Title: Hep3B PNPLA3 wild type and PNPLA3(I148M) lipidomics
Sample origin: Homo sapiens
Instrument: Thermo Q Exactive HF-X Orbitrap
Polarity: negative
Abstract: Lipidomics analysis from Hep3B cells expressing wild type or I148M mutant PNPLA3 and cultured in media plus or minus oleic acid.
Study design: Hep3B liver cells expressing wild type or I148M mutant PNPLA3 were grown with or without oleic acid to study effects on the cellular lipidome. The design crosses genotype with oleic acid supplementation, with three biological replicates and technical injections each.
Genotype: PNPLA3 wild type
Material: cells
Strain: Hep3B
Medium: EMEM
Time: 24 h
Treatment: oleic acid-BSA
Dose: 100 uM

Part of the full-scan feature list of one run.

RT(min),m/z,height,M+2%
13.51,904.6198,1.1e5,-
13.51,1454.8745,4.4e4,-
13.53,611.4894,9.1e4,-
13.53,723.4858,7.7e4,-
13.53,868.6078,5.0e4,-
13.54,704.5236,1.8e5,-
13.54,655.4963,1.0e5,-
13.54,861.5641,4.6e4,-
13.56,906.6225,1.4e5,-
13.56,1192.7165,6.1e4,-
13.56,786.6103,4.4e4,-
13.56,1022.5513,4.1e4,-
13.59,762.5659,3.3e5,-
13.59,1066.6726,1.3e5,31
13.59,674.5131,8.2e4,-
13.59,1078.7271,4.1e4,-
13.60,1251.7937,1.6e5,26
13.60,482.3356,5.7e4,-
13.60,892.5309,4.4e4,-
13.60,980.5826,4.3e4,-
13.60,930.5459,4.2e4,-
13.62,915.5977,3.5e5,21
13.62,862.5578,1.3e5,-
13.62,941.6121,9.4e4,-
13.62,925.5986,8.3e4,-
13.62,440.4190,7.8e4,-
13.62,214.4789,7.5e4,-
13.62,221.1544,6.5e4,-
13.62,678.5296,4.5e4,-
13.62,204.9399,4.2e4,-
13.63,841.6466,1.9e5,-
13.63,824.5420,1.7e5,-
13.63,610.5413,1.3e5,-
13.63,236.1052,8.1e4,-
13.63,950.6100,5.8e4,-
13.63,928.5299,5.7e4,-
13.63,1034.4878,5.3e4,-
13.65,886.5807,3.5e5,-
13.65,798.5273,3.1e5,9
13.65,860.5427,1.9e5,-
13.65,687.5219,1.8e5,-
13.65,214.1346,1.6e5,-
13.65,568.5311,1.6e5,-
13.65,768.4726,1.1e5,-
13.65,874.6091,1.1e5,-
13.65,852.5159,7.3e4,-
13.65,973.5215,5.9e4,-
13.65,1040.5050,4.8e4,-
13.65,748.6171,4.3e4,-
13.65,598.5421,4.2e4,-
13.65,1580.1653,4.0e4,-
13.66,904.5305,2.6e5,23
13.66,912.5955,1.3e5,-
13.66,232.9309,8.9e4,-
13.66,1538.1175,8.3e4,-
13.66,214.4821,7.3e4,-
13.66,768.1686,6.5e4,-
13.66,860.4972,6.0e4,-
13.66,280.9830,6.0e4,-
13.66,229.9369,5.3e4,-
13.66,1542.1466,5.3e4,-
13.66,285.2071,4.7e4,-
13.68,788.5826,3.3e5,-
13.68,1464.8931,2.0e5,39
13.68,898.5139,1.8e5,-
13.68,759.5703,1.1e5,-
13.68,882.5438,9.7e4,-
13.68,966.5003,8.5e4,-
13.68,1528.1270,4.7e4,-
13.68,496.4817,4.4e4,-
13.68,484.4451,4.2e4,-
13.69,972.5183,1.4e5,-
13.69,842.6481,1.2e5,-
13.69,866.5160,8.1e4,-
13.69,774.8031,7.3e4,-
13.69,762.3849,7.1e4,-
13.69,1244.7485,5.8e4,-
13.69,768.9624,5.5e4,-
13.69,277.1445,5.1e4,-
13.69,784.5840,4.4e4,-
13.69,826.5150,4.2e4,-
13.71,847.6170,6.2e4,-
13.71,527.3379,4.0e4,-
13.72,887.5829,1.9e5,-
13.74,954.5678,9.5e4,-
13.74,468.4502,7.6e4,-
13.74,397.3686,7.2e4,-
13.74,948.5501,6.4e4,-
13.74,211.0972,5.1e4,-
13.74,524.5131,4.4e4,-
13.74,713.5380,4.4e4,-
13.75,637.5051,2.6e5,9
13.75,439.4156,2.1e5,-
13.75,499.4356,9.3e4,-
13.75,913.5989,6.8e4,-
13.75,808.5761,5.5e4,-
13.75,988.6941,4.6e4,-
13.75,510.4973,4.6e4,-
13.75,269.2122,4.0e4,-
13.77,680.5162,4.0e4,-
13.77,1022.5537,3.9e4,-
13.78,793.5798,2.0e5,-
13.78,681.5119,1.5e5,-
13.78,903.5998,9.5e4,-
13.78,867.5934,6.0e4,-
13.78,992.5813,4.3e4,-
13.80,1367.8406,9.9e4,31
13.80,264.9343,7.5e4,-
13.80,1329.8036,5.7e4,-
13.80,1133.7037,4.4e4,-
13.81,821.5965,2.8e5,-
13.81,815.6327,8.6e4,-
13.81,749.4995,8.2e4,-
13.83,1180.7582,6.3e4,-
13.83,886.5216,4.8e4,-
13.84,909.6425,1.6e5,-
13.84,818.5354,7.6e4,-
13.84,891.6816,6.8e4,-
13.86,662.5344,6.0e4,-
13.86,1399.8674,5.6e4,-
13.87,1014.7102,3.4e5,20
13.87,838.5973,1.8e5,-
13.87,848.5429,1.4e5,-
13.87,594.5472,1.2e5,-
13.87,962.6790,1.2e5,30
13.87,1480.8903,6.8e4,43
13.87,916.5318,4.9e4,-
13.89,1438.8783,2.3e5,37
13.89,304.9139,8.9e4,-
13.89,1218.7346,6.8e4,-
13.89,704.5464,6.7e4,-
13.89,223.0280,4.8e4,-
13.89,1104.7432,4.6e4,-
13.90,627.5318,3.6e5,12
13.90,840.5749,1.8e5,23
13.90,866.5888,1.2e5,-
13.90,868.6065,8.8e4,-
13.90,1248.3097,6.1e4,108
13.90,1247.3088,4.2e4,-
13.92,600.5130,3.8e5,34
13.92,724.5203,1.3e5,-
13.92,636.5585,1.2e5,-
13.92,816.6317,6.8e4,-
13.92,486.9968,5.5e4,-
13.93,316.9477,8.5e4,-
13.93,888.6766,5.5e4,-
13.93,694.5992,4.1e4,-
13.95,329.0326,1.8e5,-
13.95,1277.8097,1.1e5,47
13.95,310.9310,1.1e5,-
13.96,202.9284,5.4e4,-
13.98,707.5282,5.6e4,-
13.99,1050.6772,2.1e5,21
13.99,232.9863,1.2e5,-
13.99,775.5145,5.8e4,-
13.99,250.9645,5.0e4,-
13.99,452.9229,4.0e4,-
14.02,764.5811,3.3e5,13
14.02,228.9054,1.7e5,-
14.02,1303.7869,8.1e4,65
14.02,674.4848,5.3e4,-
14.02,1341.8243,4.5e4,-
14.02,715.5284,4.1e4,-
14.04,384.9353,1.7e5,-
14.04,692.5455,4.7e4,-
14.06,821.5922,2.2e5,-
14.06,271.0160,1.6e5,-
14.06,216.8792,5.0e4,-
14.06,520.9101,4.0e4,-
14.07,862.6087,2.5e5,51
14.07,212.9104,1.2e5,-
14.07,300.0965,1.1e5,-
14.07,868.6534,7.9e4,-
14.07,220.8771,6.9e4,-
14.07,929.6138,5.2e4,-
14.09,988.6946,2.1e5,23
14.09,776.5455,2.0e5,-
14.09,378.9183,7.7e4,-
14.09,1159.7187,7.2e4,38
14.09,719.5862,6.4e4,-
14.09,446.9056,4.8e4,-
14.09,904.6195,4.8e4,-
14.09,294.9520,4.6e4,-
14.10,753.5771,1.4e5,18
14.10,930.5470,1.2e5,-
14.10,843.5925,8.4e4,-
14.10,870.6218,7.5e4,-
14.10,236.9298,6.7e4,-
14.10,998.5329,5.5e4,-
14.10,204.9399,4.8e4,-
14.10,858.5806,4.6e4,-
14.10,275.0764,4.5e4,-
14.10,992.5166,4.1e4,-
14.12,862.5586,4.0e5,15
14.12,859.5841,1.4e5,-
14.12,222.8778,8.5e4,-
14.12,1126.7471,6.8e4,-
14.12,234.9292,4.3e4,-
14.13,662.5735,3.0e5,12
14.13,730.5643,2.4e5,15
14.13,762.6013,1.8e5,-
14.13,917.6138,1.8e5,21
14.13,685.5895,1.6e5,-
14.13,811.5815,9.1e4,-
14.13,752.5608,7.9e4,-
14.13,742.6314,6.7e4,-
14.13,214.4815,5.3e4,-
14.13,924.5292,4.9e4,-
14.15,299.9190,1.5e5,-
14.15,816.6122,1.4e5,-
14.15,226.9655,1.0e5,-
14.15,737.5810,5.4e4,-
14.15,657.4748,5.2e4,-
14.15,772.5708,4.7e4,-
14.15,224.8799,4.3e4,-
14.16,932.6389,1.0e5,-
14.16,966.5010,8.1e4,-
14.16,912.5729,6.8e4,-
14.16,629.4434,4.5e4,-
14.18,904.5307,2.6e5,17
14.18,898.5144,1.5e5,-
14.18,972.5185,9.9e4,-
14.18,778.6363,7.5e4,-
14.18,1034.4881,6.4e4,-
14.18,959.5930,6.2e4,-
14.18,774.8003,5.7e4,-
14.18,219.8783,5.5e4,-
14.18,852.5187,5.0e4,-
14.18,762.3865,4.9e4,-
14.18,768.1649,4.9e4,-
14.18,314.1122,4.2e4,-
14.18,920.5031,4.1e4,-
14.19,1397.8518,2.8e5,35
14.19,865.5791,1.3e5,-
14.19,484.9999,1.0e5,-
14.19,934.6540,8.4e4,-
14.19,882.5424,5.6e4,-
14.19,1040.5053,4.5e4,-
14.19,1232.7484,4.4e4,-
14.21,1164.7625,3.2e5,28
14.21,1351.8454,1.2e5,31
14.21,1097.8602,4.3e4,-
14.22,897.6318,3.4e5,12
14.22,840.6129,2.3e5,-
14.22,1024.6607,2.2e5,31
14.22,769.6241,1.8e5,-
14.22,626.5281,8.3e4,-
14.22,653.5486,7.9e4,-
14.22,965.6216,7.5e4,-
14.22,1464.8919,6.3e4,-
14.22,750.5320,5.6e4,-
14.22,723.4976,5.1e4,-
14.22,359.0709,4.2e4,-
14.22,831.5535,4.0e4,-
14.24,991.6570,5.8e4,-
14.24,227.0922,4.6e4,-
14.25,826.6408,2.3e5,-
14.25,590.5515,1.4e5,-
14.27,846.5985,3.1e5,-
14.27,1196.7884,2.4e5,25
14.27,844.6067,2.1e5,-
14.27,1036.5698,1.1e5,-
14.27,884.6280,1.1e5,-
14.27,1031.5563,5.6e4,-
14.27,1007.5904,4.4e4,-
14.28,871.6158,3.9e5,18
14.28,244.9852,1.3e5,-
14.28,939.6040,8.1e4,-
14.28,1591.2362,7.6e4,-
14.30,743.6052,3.0e5,-
14.30,866.6292,1.4e5,-
14.30,970.5892,7.0e4,-
14.30,1098.5398,6.5e4,-
14.30,1367.8390,6.4e4,-
14.30,288.9364,6.0e4,-
14.31,908.6392,2.8e5,-
14.31,947.5901,9.4e4,-
14.31,832.1821,7.4e4,-
14.31,243.1601,5.9e4,-
14.33,818.5731,3.6e5,-
14.33,888.5744,1.6e5,-
14.33,523.5096,8.5e4,-
14.34,481.3323,1.4e5,-
14.34,903.6047,8.7e4,-
14.34,966.6458,7.4e4,-
14.34,1623.2222,5.6e4,-
14.36,994.5976,1.9e5,-
14.36,1261.8149,8.1e4,-
14.37,874.5789,3.9e5,-
14.37,1594.1966,1.4e5,-
14.37,236.1051,9.6e4,-
14.37,866.0040,8.8e4,-
14.37,850.5993,8.7e4,-
14.37,776.8450,8.2e4,-
14.39,1620.2147,2.9e5,-
14.39,906.5461,2.4e5,-
14.39,688.5894,1.7e5,-
14.39,884.5581,1.4e5,-
14.39,786.5273,1.2e5,-
14.39,991.6361,8.6e4,-
14.39,1672.2466,8.1e4,-
14.39,1617.2524,7.3e4,-
14.39,344.9790,6.2e4,-
14.40,902.6023,3.2e5,-
14.40,799.6070,2.9e5,-
14.40,1646.2323,2.7e5,52
14.40,214.4775,2.3e5,-
14.40,1643.2666,1.7e5,-
14.40,806.6314,1.5e5,-
14.40,1581.2288,1.2e5,-
14.40,910.6421,1.1e5,-
14.40,848.5971,1.1e5,-
14.40,770.9618,9.9e4,-
14.40,1543.1484,7.6e4,-
14.40,208.4030,5.9e4,-
14.40,214.6561,5.3e4,-
14.41,795.6374,3.9e5,-
14.41,900.5297,2.5e5,-
14.41,1584.1930,2.3e5,58
14.41,988.5799,2.0e5,-
14.41,854.5339,8.9e4,-
14.43,1506.1459,1.4e5,-
14.43,1138.7474,1.2e5,-
14.43,916.5694,1.2e5,-
14.43,208.1518,1.1e5,-
14.44,710.6504,1.5e5,-
14.44,851.3350,1.0e5,-
14.44,582.5292,7.7e4,-
14.46,1516.1329,3.3e5,41
14.46,738.6702,2.2e5,-
14.46,750.5115,2.1e5,-
14.46,1555.2151,1.7e5,65
14.46,1644.2709,1.6e5,-
14.46,1622.2203,1.5e5,-
14.46,839.6554,1.2e5,-
14.46,1626.1651,1.2e5,-
14.46,825.6486,1.2e5,-
14.46,745.9317,1.1e5,-
14.46,302.8290,1.0e5,-
14.46,208.1571,9.5e4,-
14.47,880.5301,3.8e5,-
14.47,726.6454,3.0e5,-
14.47,832.5332,1.8e5,-
14.47,832.6823,1.7e5,-
14.47,1600.1516,1.6e5,69
14.47,828.5165,1.6e5,-
14.47,833.0625,1.2e5,-
14.47,739.6583,9.2e4,-
14.49,858.5452,2.9e5,-
14.49,942.4999,1.5e5,-
14.49,796.5668,1.4e5,-
14.49,611.5635,1.2e5,-
14.49,612.5584,1.1e5,-
14.50,744.1692,1.6e5,-
14.50,948.5178,1.1e5,-
14.52,776.5599,2.8e5,-
14.52,962.5657,2.4e5,-
14.52,849.5975,2.0e5,-
14.52,1335.8517,1.3e5,-
14.52,946.5876,1.2e5,-
14.52,206.9722,1.1e5,-
14.52,819.5945,1.1e5,-
14.52,1627.1667,8.1e4,-
14.52,903.6044,6.6e4,-
14.52,269.2125,5.4e4,-
14.53,1449.8441,1.4e5,-
14.53,1609.1967,7.8e4,-
14.55,843.5946,3.6e5,-
14.55,888.5742,2.5e5,-
14.55,832.1517,9.7e4,-
14.55,898.5811,5.5e4,-
14.56,694.5993,1.1e5,-
14.56,779.5639,7.3e4,-
14.58,872.5640,8.6e4,-
14.58,850.6004,6.3e4,-
14.58,674.4847,5.9e4,-
14.59,969.5861,1.7e5,-
14.59,1096.8569,1.6e5,-
14.59,1148.7674,1.4e5,-
14.59,890.5916,1.2e5,-
14.59,1262.7604,1.1e5,-
14.59,829.5990,9.1e4,-
14.59,767.5436,6.0e4,-
14.59,964.5715,6.0e4,-
14.59,841.6254,4.9e4,-
14.61,688.5889,1.8e5,25
14.61,1030.5529,1.2e5,-
14.61,778.6367,8.9e4,-
14.61,1104.5569,7.0e4,-
14.61,942.5779,6.0e4,-
14.61,207.0883,5.5e4,-
14.61,991.6347,5.5e4,-
14.61,1688.2018,4.7e4,-
14.62,1036.5702,1.4e5,-
14.62,789.5484,9.8e4,-
14.62,1098.5397,7.1e4,-
14.62,757.5799,6.9e4,-
14.62,791.5636,4.3e4,-
14.64,1452.8934,8.8e4,-
14.64,715.6127,6.7e4,-
